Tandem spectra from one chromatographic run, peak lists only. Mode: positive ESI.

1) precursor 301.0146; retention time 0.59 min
107.0613/16 108.0693/23 132.1015/3 133.0644/3 146.0693/2 158.0735/3 159.0804/4 168.0542/4 169.0639/8 170.0695/6 180.0317/2 185.0815/52 186.0893/100 187.0930/11 204.0331/15 206.0311/3 215.1389/3 219.0430/7 220.0497/2 221.0578/55 222.0599/8 223.0555/21

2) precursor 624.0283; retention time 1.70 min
125.9962/2 243.9413/2 269.9366/4 274.9369/3 292.9209/3 319.1501/2 329.9536/2 331.9550/2 337.1918/3 351.9652/2 353.9514/3 371.9543/2 393.9730/7 413.9763/2 414.9664/2 415.9723/3 455.9901/4 475.9940/4 477.9896/9 478.9888/2 479.0364/2 540.0063/14 558.0184/5 622.0286/100 622.1783/4 622.3207/2

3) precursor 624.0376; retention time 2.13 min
247.9373/2 269.9392/3 290.9241/4 329.9655/2 331.9539/4 333.9420/2 351.9521/2 393.9675/4 413.9772/5 415.9747/2 455.9964/4 477.9868/7 540.0057/11 541.0170/4 558.0181/4 622.0281/100 624.0342/4

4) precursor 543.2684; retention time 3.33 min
110.0733/36 136.0756/18 171.1112/28 173.1281/12 195.0833/15 230.1642/10 231.0456/13 233.1245/14 237.1361/11 250.1141/15 259.9863/10 265.1183/13 279.1321/100 280.1390/32 282.1508/12 322.1517/11 324.1295/14 325.1245/13 327.7366/10 330.1954/12 331.1859/12 336.1999/31 393.2219/22 424.1479/12 439.1534/22 476.2128/17 477.2071/13 510.1972/19

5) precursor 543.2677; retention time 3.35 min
110.0728/39 136.0779/10 165.0595/10 167.0915/8 182.0828/15 186.1243/11 195.0864/17 215.1383/13 217.1171/9 237.1288/19 279.1331/100 280.1357/25 292.2191/10 294.1600/11 296.1309/12 306.1232/9 318.1972/16 324.1275/19 336.2019/40 395.0428/9 405.1256/9 439.1585/20 440.1622/17 456.1750/9 482.2039/8 510.1885/11 522.2767/14 540.2144/9

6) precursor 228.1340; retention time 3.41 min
72.8755/5 107.0504/5 114.9912/5 130.0673/5 133.0306/4 137.0572/5 145.9331/5 154.0151/5 154.0645/20 154.1039/4 155.0405/4 157.0703/4 161.0299/5 161.0652/5 163.0262/6 165.9657/5 170.0363/5 174.9836/7 179.0607/7 180.0632/5 181.0754/100 182.0780/20 183.0773/5 186.9181/5 199.0850/51 200.0905/8 201.1092/5 209.0665/5

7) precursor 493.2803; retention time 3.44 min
120.0828/26 155.1192/33 165.0574/19 166.0910/20 171.1501/23 211.1126/18 211.8844/18 217.0905/21 219.1561/37 220.9194/18 229.0526/21 229.2014/55 230.0766/18 230.1171/23 235.1698/19 251.0722/37 265.0865/100 267.1212/24 269.1291/24 279.1299/26 295.1923/38 315.1214/21 331.2110/21 334.1985/18 349.1865/19 464.2209/22 491.1319/19 493.2781/90

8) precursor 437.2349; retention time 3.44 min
120.0812/13 125.0763/9 128.0504/8 129.1030/16 130.0828/9 141.9563/8 159.0748/9 159.9780/8 166.0886/9 178.0576/8 181.0675/11 181.0862/12 199.0641/8 228.0880/9 228.1630/9 242.7965/9 266.1176/8 266.1270/9 307.0892/12 337.1862/10 344.1225/9 358.0740/8 381.1339/11 390.0919/11 412.1974/10 420.1493/8 434.2159/9 437.2347/100

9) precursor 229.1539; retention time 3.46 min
107.0588/12 109.0693/12 110.0719/14 110.0950/10 129.0646/9 135.0951/10 139.0958/11 140.0539/9 141.0614/9 145.0636/9 148.0912/10 154.0178/12 154.0627/50 155.0671/21 164.0864/10 166.1015/10 176.9745/10 178.8384/12 181.0758/100 182.0845/18 183.1249/9 193.0774/9 199.0860/42 200.0923/18 201.0816/9 205.0513/10 209.0355/9 211.0751/9

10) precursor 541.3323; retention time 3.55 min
101.0734/30 129.1005/14 132.1013/14 132.1173/10 157.1328/44 182.1147/16 185.1281/37 196.1746/9 208.1068/19 209.0916/14 228.1372/10 229.1558/100 230.1566/20 239.1368/9 242.1548/20 253.1457/10 306.8592/9 313.1868/18 322.1873/10 335.1729/14 339.1998/32 340.1834/14 346.0151/11 357.2068/11 360.0859/9 413.2228/9 482.1716/9 538.2979/10

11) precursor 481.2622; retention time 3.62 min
108.0459/8 120.0805/8 129.1020/5 134.0597/5 137.0553/8 156.0109/15 158.1423/5 159.0936/5 186.0875/8 187.1078/8 195.1147/5 218.1171/5 220.1254/6 235.2217/5 239.1095/5 243.1033/5 246.0159/6 249.1718/5 265.0998/8 275.7302/6 298.1646/5 307.0078/9 359.1582/5 361.9815/8 378.9879/8 404.1617/5 478.2332/5 481.2617/100

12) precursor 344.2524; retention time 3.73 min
100.0450/15 120.0802/18 129.1016/31 132.1031/19 136.0731/21 155.0809/21 173.1327/16 177.0750/15 180.9899/19 183.1517/15 185.1644/100 186.1665/40 187.1423/16 199.1780/20 216.0990/17 220.9962/15 222.0761/20 224.1753/25 226.0841/16 229.1508/17 231.1703/21 242.1218/14 245.1874/19 265.0850/19 291.0511/15 297.1113/14 312.1890/16 324.0762/14

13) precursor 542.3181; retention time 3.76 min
120.0794/16 132.1016/9 136.0751/8 157.1335/23 161.0579/11 183.1460/10 185.1256/23 185.1701/18 187.1027/7 187.1468/8 199.1755/8 203.0995/8 209.0900/10 210.0988/9 213.1190/9 229.1535/100 229.2020/10 230.1579/10 233.1352/12 243.1327/7 292.1319/9 306.9931/8 307.1801/7 315.1774/10 337.0612/8 341.0942/8 358.1900/8 461.2907/8

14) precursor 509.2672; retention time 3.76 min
136.0751/23 157.0968/13 166.0837/15 186.1256/17 187.1064/39 191.1222/16 198.1230/17 199.1833/29 213.0638/13 215.1318/14 223.0932/35 227.1789/15 257.0589/13 267.0850/18 293.6854/14 307.0004/100 308.9981/20 333.0298/13 339.1482/14 363.1589/17 373.1513/13 399.1981/16 415.2787/19 446.2500/14 460.2935/17 461.2973/16 491.2517/51 492.2641/22

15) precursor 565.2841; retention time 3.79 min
104.0549/8 109.0320/10 120.0847/13 123.1234/9 129.1015/8 132.0811/14 140.0870/8 141.0603/9 143.1169/8 156.0136/43 187.1031/12 199.0952/10 205.1454/9 231.0639/9 274.1155/10 275.0898/9 284.1411/9 285.0234/23 300.1074/10 307.0040/9 329.0966/8 356.1574/8 374.1851/9 378.1521/11 383.0499/8 389.2057/12 436.9296/8 565.2811/100

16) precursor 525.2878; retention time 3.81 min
113.0746/5 120.0781/6 129.1006/9 130.1123/4 157.0968/6 164.0712/9 168.0671/6 173.0905/5 175.0574/5 185.1630/5 199.9908/5 200.1409/8 201.1175/6 215.1288/5 216.1037/4 226.7782/5 229.1547/5 267.1530/4 279.1329/6 300.1496/5 306.9998/5 351.1679/5 362.0876/5 376.2487/5 380.2072/5 391.1097/6 522.2480/6 525.2896/100

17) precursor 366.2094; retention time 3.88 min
60.9250/16 114.1041/16 120.0818/100 121.0840/24 122.0611/15 123.1586/14 128.1037/28 129.1002/21 132.0787/27 133.0766/13 138.0382/14 140.1175/15 144.0835/37 162.0918/74 166.1323/15 173.1266/54 193.1464/14 196.0162/17 207.1137/100 208.1147/17 223.1617/16 224.1427/17 225.1776/14 239.1802/16 253.1640/55 255.1483/20 270.1895/19 305.1627/14

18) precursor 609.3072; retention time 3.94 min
110.0733/11 120.0792/7 130.9322/6 136.0752/7 139.0443/5 164.0814/5 186.1257/9 215.1370/8 252.1586/5 288.0411/6 294.0923/6 301.0930/6 328.0701/7 330.1451/6 340.9788/6 366.0510/6 368.8136/6 376.1871/6 378.0632/6 381.0955/5 401.1745/5 410.0859/5 435.1904/8 441.6833/6 453.1237/6 498.1617/8 594.2848/7 609.3071/100

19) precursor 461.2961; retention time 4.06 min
116.0660/6 130.0853/8 132.1016/6 136.0733/6 143.1251/7 144.0793/6 167.0655/6 188.0698/6 199.1205/7 201.1284/8 215.1401/9 229.1519/13 240.1128/7 263.1379/17 271.1879/6 286.1089/6 332.2204/21 333.2241/12 339.0898/7 346.2381/9 347.2451/6 397.2863/24 415.2944/63 416.2975/16 417.2912/7 443.2924/7 446.3243/19 461.3007/100

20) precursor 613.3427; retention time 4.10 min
124.1401/6 156.1193/6 186.1313/5 201.1237/6 215.1411/13 229.1513/8 265.0720/6 279.0710/6 280.1632/7 289.3145/6 294.1092/6 306.1186/6 308.0379/6 311.1437/6 384.2155/9 393.1726/8 394.0876/7 399.2558/6 400.0129/6 413.2181/8 419.6775/6 449.2055/6 452.1805/6 533.7834/6 592.3755/7 593.3794/6 611.8380/7 613.3417/100

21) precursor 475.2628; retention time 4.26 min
61.9174/12 120.0819/24 125.0723/12 132.1024/20 136.0767/15 145.1022/20 148.0750/17 175.0364/11 195.0907/15 200.1357/15 215.1374/25 220.1188/12 220.1462/15 229.1526/38 233.1578/13 234.0783/12 251.0914/12 323.2162/15 328.1723/11 329.2049/11 351.2390/11 368.2581/36 369.2642/18 378.2040/13 395.2695/13 403.1363/11 414.2452/21 475.2624/100

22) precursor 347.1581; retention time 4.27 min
96.0654/10 105.0732/11 124.0760/24 136.0690/10 137.0056/10 151.0815/10 156.0870/10 176.0952/10 178.1212/11 180.1015/100 180.1573/11 181.1017/28 183.0712/10 189.0899/10 197.1673/11 199.1091/11 206.0876/10 209.8785/10 210.1348/11 224.0428/10 232.1317/14 254.1085/10 279.0675/10 282.1308/10 284.1578/10 287.0669/10 291.0731/10 307.8633/10

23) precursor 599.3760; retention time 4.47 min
120.0827/13 136.0746/21 142.0843/7 143.1193/31 171.1132/56 172.1171/12 180.9820/7 183.1456/9 187.1425/8 195.1081/8 199.1799/10 201.1261/13 203.1028/48 211.1494/8 213.1607/8 215.1432/7 216.1446/7 227.1723/9 229.1513/9 237.1280/8 239.1783/10 284.1960/100 285.2020/19 300.1577/8 317.1876/7 343.1536/7 369.2809/11 397.2775/8

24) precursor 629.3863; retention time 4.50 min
98.1042/13 126.0899/13 129.1003/13 136.0753/17 164.1043/12 173.1287/32 183.1510/15 197.1265/13 201.1213/24 203.1311/15 215.1410/16 229.1549/100 230.1541/20 257.1535/13 274.1754/12 284.1616/48 285.1659/31 302.1685/53 328.2274/13 329.2283/14 383.2247/26 439.2177/12 457.1782/12 486.7678/12 509.1174/14 528.2661/13 626.2441/13 627.3723/18

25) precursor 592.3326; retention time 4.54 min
120.0818/67 136.0740/50 162.1258/88 163.1290/51 180.1460/49 187.1056/47 200.1820/53 213.1598/37 217.1364/51 228.1105/40 235.0999/47 255.2137/70 256.1164/36 337.1998/53 358.0029/39 362.1675/100 370.2426/51 417.7045/39 556.3574/58 557.3484/46 558.4360/44 560.6695/46 573.3068/45 574.3718/92 575.3731/75 576.3903/70 577.3979/52 590.3218/38

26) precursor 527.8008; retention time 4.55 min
125.0728/33 129.1026/100 129.1234/19 130.0671/20 140.0688/20 159.0900/40 183.1116/21 187.0836/23 199.1807/83 202.1103/20 215.1346/22 226.1545/80 227.1693/23 240.0968/18 244.1231/25 256.1482/39 284.1348/36 313.1824/24 341.1789/32 342.1753/18 343.1904/18 356.1754/25 356.6802/17 361.2086/30 414.7118/28 415.2169/28 428.2139/31 458.2561/44

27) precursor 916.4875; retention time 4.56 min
163.0797/21 198.1174/18 255.2169/13 298.0584/14 314.9099/13 335.2207/16 376.3065/13 379.1769/13 395.1702/13 412.3268/14 426.1850/16 455.8311/15 478.0621/17 487.1844/14 490.4496/14 493.6596/14 549.2858/14 575.1835/14 654.6693/15 654.8066/17 673.0759/16 676.5045/17 837.2387/14 898.4968/15 899.4775/18 900.4985/20 901.5144/17 916.4922/100

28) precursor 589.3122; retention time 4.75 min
101.8745/20 129.1008/21 166.0613/22 167.0692/20 170.0820/21 173.1306/27 201.1246/24 227.1753/28 229.1160/23 229.1533/20 230.0466/20 241.1331/25 243.1255/22 252.1048/22 261.1292/24 263.1355/37 300.1546/27 331.1625/22 361.1086/40 391.1135/26 395.1651/21 425.5163/20 455.2115/20 557.2809/21 586.2974/23 586.8090/44 587.8011/23 589.3075/100

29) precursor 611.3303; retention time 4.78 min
99.0435/9 110.0733/9 133.0847/13 164.0711/11 207.1229/9 210.1347/10 224.9826/9 227.1853/13 229.1629/9 243.1322/9 305.1562/9 343.1665/53 344.1748/53 345.1768/40 349.1761/10 414.1288/9 440.2155/10 443.6526/9 470.2616/52 471.2643/25 472.2637/10 486.2655/15 591.3149/19 600.7855/9 608.3222/20 608.8151/17 609.3168/12 611.3304/100

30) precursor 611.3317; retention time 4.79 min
120.0842/18 137.0637/15 187.1067/14 217.1042/14 287.1512/13 343.1662/47 344.1724/51 345.1812/44 346.1779/11 396.2406/10 421.1743/12 427.1744/10 438.2224/11 443.0417/11 458.5128/10 466.2451/12 468.2490/13 470.2624/39 471.2654/21 484.2422/15 486.2582/16 487.2682/10 565.2965/11 608.3223/18 608.8164/26 609.2604/12 609.3231/31 611.3319/100

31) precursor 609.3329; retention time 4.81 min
133.0513/22 142.0852/27 155.0809/26 167.0739/21 171.1095/27 181.0997/28 235.1042/21 277.1150/24 284.1974/30 287.1486/23 303.1769/26 305.1570/27 343.1595/82 344.1705/61 345.1810/63 346.1732/22 353.1463/21 389.2125/40 393.2072/41 437.2299/30 465.1082/28 468.2424/41 470.2662/100 471.2734/38 484.2370/32 486.2599/45 494.2206/21 587.8040/29

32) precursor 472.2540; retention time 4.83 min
103.0576/11 120.0812/11 129.0647/14 130.0874/14 140.0678/19 148.1266/12 157.1117/18 167.0737/13 168.0749/15 174.1157/13 181.0329/10 182.0905/12 270.1102/10 271.2073/13 299.1335/10 346.1719/12 347.1707/100 348.1698/18 349.1888/11 368.2474/11 397.2851/12 401.7478/10 412.2381/13 414.2420/11 444.1620/10 461.7368/23 470.7460/35 472.2522/18

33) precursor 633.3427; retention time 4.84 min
128.0461/7 129.1009/8 133.0850/13 135.0744/8 136.0743/9 137.0569/9 151.0351/12 162.1318/8 167.0876/7 229.1551/8 277.1030/9 287.1765/9 305.1555/10 316.1672/11 343.1664/12 344.1645/12 371.1602/15 391.0754/8 398.0950/9 419.2215/11 459.1050/9 481.2485/9 495.0964/8 593.7326/8 609.7403/8 630.3306/27 630.8245/11 633.3392/100

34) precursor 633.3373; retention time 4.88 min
133.0883/12 142.1508/9 169.1333/15 173.1299/10 183.1547/9 199.0308/9 200.0988/12 221.1406/11 229.1581/12 233.0747/10 247.0556/10 261.0197/9 267.1214/9 284.1446/9 287.1443/14 305.1581/12 343.1648/19 353.1829/9 400.0409/10 481.2634/11 514.2726/11 525.4196/10 526.2947/10 541.3397/9 630.3262/17 631.3418/12 631.6022/10 633.3391/100

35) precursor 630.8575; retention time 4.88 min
120.0799/55 133.0830/100 144.0721/48 155.0763/47 187.1053/43 218.1059/45 225.0793/83 229.1945/46 235.1093/47 249.1001/50 283.1704/54 295.1967/44 310.2083/44 341.2603/43 343.1577/56 346.1135/52 347.1386/67 435.1533/63 439.1056/44 451.6524/43 460.5161/45 467.6501/44 484.2375/51 518.3176/58 532.2671/49 533.5795/46 568.6668/47 575.2842/50

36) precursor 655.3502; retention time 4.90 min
110.0735/13 155.1215/10 158.1399/9 166.0913/10 263.1046/14 305.1628/15 326.1840/9 335.1225/10 349.1852/12 354.1432/13 362.4092/10 366.6827/11 393.2087/10 399.2378/10 409.1323/9 415.1991/14 438.9178/9 457.7429/11 470.4694/12 479.5410/9 525.2979/9 527.0378/10 546.0854/10 555.2652/12 652.3497/18 652.8433/23 653.8373/13 655.3524/100

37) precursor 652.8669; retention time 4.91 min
120.0820/61 136.0769/66 171.1113/57 182.0801/44 215.1376/51 222.1207/49 232.1135/59 239.1464/63 261.1318/46 263.1027/55 305.1564/54 321.2664/44 329.1056/51 347.1234/62 349.1842/56 387.2003/44 393.2126/45 421.1284/45 422.1671/47 432.2510/54 437.2382/48 439.6969/44 478.2427/43 482.2266/100 547.2612/49 577.1685/45 593.3207/53 650.3768/46

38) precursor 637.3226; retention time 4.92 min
136.0779/3 164.0707/2 197.1280/2 245.1302/2 271.1405/5 299.1772/2 309.1373/3 330.1771/2 343.1649/34 344.1721/100 345.1735/24 346.1811/4 349.1832/2 363.1964/3 468.2506/3 469.2572/14 470.2607/7 471.2643/4 512.2367/18 513.2410/2 620.4005/2 635.2894/3 637.3197/41

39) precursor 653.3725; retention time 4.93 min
118.0875/53 128.0796/41 133.0841/97 137.0654/47 151.0740/37 177.1124/71 212.1061/36 216.0929/46 239.1226/44 239.1646/37 243.1776/36 287.1425/50 303.1606/41 327.1273/42 341.1369/52 349.1830/100 375.2157/38 449.4027/38 465.3094/38 482.2079/75 500.6708/43 524.2676/44 525.2993/38 526.3074/44 531.2714/38 556.1690/41 586.2925/42 637.3100/40

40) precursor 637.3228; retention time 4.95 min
271.1420/4 329.1449/4 343.1640/39 344.1725/100 345.1759/22 346.1782/3 468.2477/3 469.2567/20 470.2611/6 471.2632/3 512.2397/14 513.2440/4 620.4211/3 637.3245/38

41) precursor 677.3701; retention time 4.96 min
120.0818/7 133.0895/6 144.0767/7 159.0906/11 166.0820/9 177.1133/10 183.1510/8 229.1567/6 238.0954/6 261.1313/14 275.1694/7 302.1051/6 303.1359/7 305.1507/8 336.1384/6 339.2139/9 346.1796/9 349.1819/11 350.1281/7 439.2520/8 460.2255/9 476.2167/6 560.1752/6 674.3521/28 674.8608/9 675.3490/16 675.8376/8 677.3666/100

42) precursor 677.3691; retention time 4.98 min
90.0662/7 133.0875/11 177.1104/9 199.1092/7 217.1007/7 229.1102/7 252.0609/7 262.1416/9 321.1508/18 383.1446/8 389.0410/7 390.1671/7 391.1898/8 419.2419/9 437.2041/7 437.2472/13 476.1825/7 481.2669/10 495.2733/7 507.2088/8 511.3116/7 585.1329/7 619.2225/7 663.4879/7 674.3575/11 674.8525/9 675.3479/8 677.3657/100

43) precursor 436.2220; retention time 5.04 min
108.0751/9 138.0989/7 146.0624/13 150.0901/7 159.0824/8 166.0784/8 173.0904/8 180.1000/9 185.0618/8 194.1098/8 216.1299/7 229.0503/8 236.0919/10 249.1530/13 263.1740/33 266.1274/8 291.1674/10 293.1237/18 293.1837/7 309.1779/9 310.1267/7 311.0927/8 311.1386/100 312.1447/19 313.1516/12 345.1299/8 434.2659/24 436.2217/11

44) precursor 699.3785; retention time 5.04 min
107.0896/12 113.0576/14 133.0882/19 144.0778/12 155.0698/13 173.1261/15 176.1478/17 177.1169/13 193.1438/12 214.0979/12 229.0460/12 229.1545/15 261.1220/16 263.1447/13 287.1476/16 311.1212/15 318.1350/13 337.0427/12 349.1821/13 364.1124/12 393.2180/12 416.1052/16 469.2211/11 481.2615/27 696.3801/25 696.8687/19 697.3809/20 699.3781/100

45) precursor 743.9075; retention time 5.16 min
137.0626/54 143.1185/45 144.0815/34 155.0746/58 161.1327/34 165.0324/37 207.8961/34 221.1511/43 233.1594/45 244.1054/34 279.1703/43 324.2016/52 353.1787/37 369.1226/60 370.1660/34 373.1895/36 393.2052/49 397.3089/38 426.2156/36 518.0408/37 519.1970/40 537.1201/41 558.1353/49 606.6073/39 688.7034/47 740.4246/41 740.8737/48 743.9117/100

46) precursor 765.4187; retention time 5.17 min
133.0880/16 138.0965/9 155.0802/9 159.0918/16 202.1356/10 215.1462/22 221.1145/14 244.1254/16 261.1275/13 263.1302/9 271.0959/11 275.1058/10 332.1957/9 344.1594/12 349.1877/11 360.1459/9 393.2112/15 448.1481/10 471.2067/9 481.2677/10 502.2690/10 519.1317/10 546.2477/14 610.7314/12 640.3448/10 700.3904/10 762.4047/13 765.4106/100

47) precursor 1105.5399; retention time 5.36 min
97.0380/12 127.0492/12 145.0574/12 178.0869/12 191.0923/12 242.0414/11 256.1958/11 273.2199/12 414.1613/11 417.3374/13 436.2730/11 525.0862/11 554.5298/11 568.2396/14 579.7451/14 581.3831/16 587.2162/12 593.3082/12 594.3474/13 676.1270/16 699.3388/17 770.2156/12 817.7348/16 874.1593/12 1030.6953/14 1102.5298/17 1103.5364/19 1105.5339/100

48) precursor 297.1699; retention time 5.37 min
120.0782/21 123.9430/21 124.0772/26 125.0830/29 126.0910/47 136.0769/21 148.0742/21 152.0681/24 159.0084/24 164.0702/45 166.0842/61 167.0897/25 178.0871/28 211.1209/71 212.1347/48 213.1364/27 225.1381/58 226.1377/27 227.1559/26 265.1656/22 267.1481/22 269.1236/37 270.1301/32 271.1430/71 282.0565/22 283.1395/21 284.1526/48 285.1569/100

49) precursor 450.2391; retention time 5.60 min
126.0919/4 128.0724/11 131.0877/3 156.1039/6 160.0705/3 161.1307/6 162.1315/3 166.0865/3 178.0552/3 178.1230/3 251.1247/4 252.1264/2 255.2032/2 265.1342/6 273.2175/5 301.1595/3 310.1327/8 324.1470/5 325.1544/100 326.1586/25 327.1544/4 363.1060/3 430.3319/54 430.4280/3 431.3324/24 431.4372/3 432.3319/5 450.2374/11

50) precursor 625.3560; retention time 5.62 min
180.1032/16 215.1355/10 285.1636/9 289.1618/9 301.1561/16 302.2182/9 303.1732/19 329.1573/11 333.0948/10 343.1670/28 344.1736/23 345.1665/11 351.9568/9 373.1702/9 440.2427/9 455.9904/12 468.2503/58 469.2478/30 477.9848/18 540.0057/10 541.0073/11 558.0076/15 593.3319/68 594.3399/22 595.3419/11 622.0295/100 623.0291/50 623.3008/14

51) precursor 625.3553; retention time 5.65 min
166.0879/10 180.1050/11 183.0817/11 198.1115/12 200.1423/13 229.1511/10 271.1480/13 289.1531/13 299.1347/13 301.1532/11 303.1672/17 330.1625/13 332.9484/9 344.1729/26 345.1758/11 389.1696/9 393.9699/15 395.6983/10 413.9700/9 428.2222/10 468.2487/54 469.2510/27 540.0047/13 558.0231/10 593.3350/55 594.3293/14 622.0301/100 623.0267/42

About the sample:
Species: Homo sapiens
MS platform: maXis
Study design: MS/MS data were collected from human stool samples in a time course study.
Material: stool
Method: maXis instrument, MS/MS
Title: Human Stool Study from Human Stool
Keywords: Human, Time Course, Stool
